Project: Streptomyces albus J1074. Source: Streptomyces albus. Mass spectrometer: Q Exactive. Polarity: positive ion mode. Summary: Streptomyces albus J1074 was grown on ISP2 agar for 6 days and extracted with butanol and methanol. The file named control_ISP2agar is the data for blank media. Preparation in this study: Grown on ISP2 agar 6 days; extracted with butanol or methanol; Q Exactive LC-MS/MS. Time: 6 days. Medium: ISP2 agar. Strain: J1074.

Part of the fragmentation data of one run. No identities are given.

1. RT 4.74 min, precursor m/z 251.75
81.071 (6) 84.960 (8) 93.070 (4) 121.007 (4) 155.975 (5) 181.221 (5) 182.909 (5) 196.061 (52) 200.919 (6) 215.931 (5) 218.190 (7) 224.092 (100) 228.913 (11)

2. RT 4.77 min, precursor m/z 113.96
81.996 (2) 86.061 (1) 90.948 (100) 91.001 (6) 91.058 (1) 96.081 (6) 97.065 (2) 100.943 (1) 108.959 (8) 113.964 (58)

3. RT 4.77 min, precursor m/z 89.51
87.005 (100) 87.506 (2)

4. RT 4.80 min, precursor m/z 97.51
86.007 (100) 88.953 (4) 89.054 (3) 90.948 (7) 93.016 (4)

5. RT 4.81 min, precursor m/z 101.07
83.050 (100) 84.089 (6) 89.003 (53) 90.001 (5) 98.008 (13) 101.071 (20)

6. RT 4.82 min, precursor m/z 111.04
83.050 (1) 87.005 (10) 88.005 (100) 93.070 (3) 97.010 (31)

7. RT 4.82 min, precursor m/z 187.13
83.086 (21) 84.960 (16) 88.022 (100) 105.935 (12) 109.102 (4) 116.002 (3) 116.952 (22) 117.960 (5) 118.967 (4) 119.975 (4) 123.946 (4) 128.951 (11) 142.068 (6) 159.008 (7) 163.908 (5) 163.940 (15) 177.018 (4) 187.126 (72)

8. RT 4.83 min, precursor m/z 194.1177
82.116 (1) 82.934 (5) 107.049 (2) 113.964 (1) 117.852 (1) 118.954 (2) 135.044 (40) 141.970 (21) 142.978 (3) 147.957 (2) 150.191 (1) 170.973 (31) 194.117 (100)

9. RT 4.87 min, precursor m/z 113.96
81.996 (2) 86.060 (2) 90.948 (100) 91.002 (12) 91.058 (1) 96.081 (7) 97.065 (1) 100.006 (2) 108.959 (4) 113.964 (57)

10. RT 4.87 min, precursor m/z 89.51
87.005 (100) 87.506 (3)

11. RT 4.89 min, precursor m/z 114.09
81.997 (1) 90.948 (81) 91.001 (5) 91.058 (1) 96.081 (5) 108.958 (6) 114.092 (100)

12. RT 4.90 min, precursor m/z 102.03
84.045 (3) 88.024 (100) 90.002 (3) 99.007 (4)
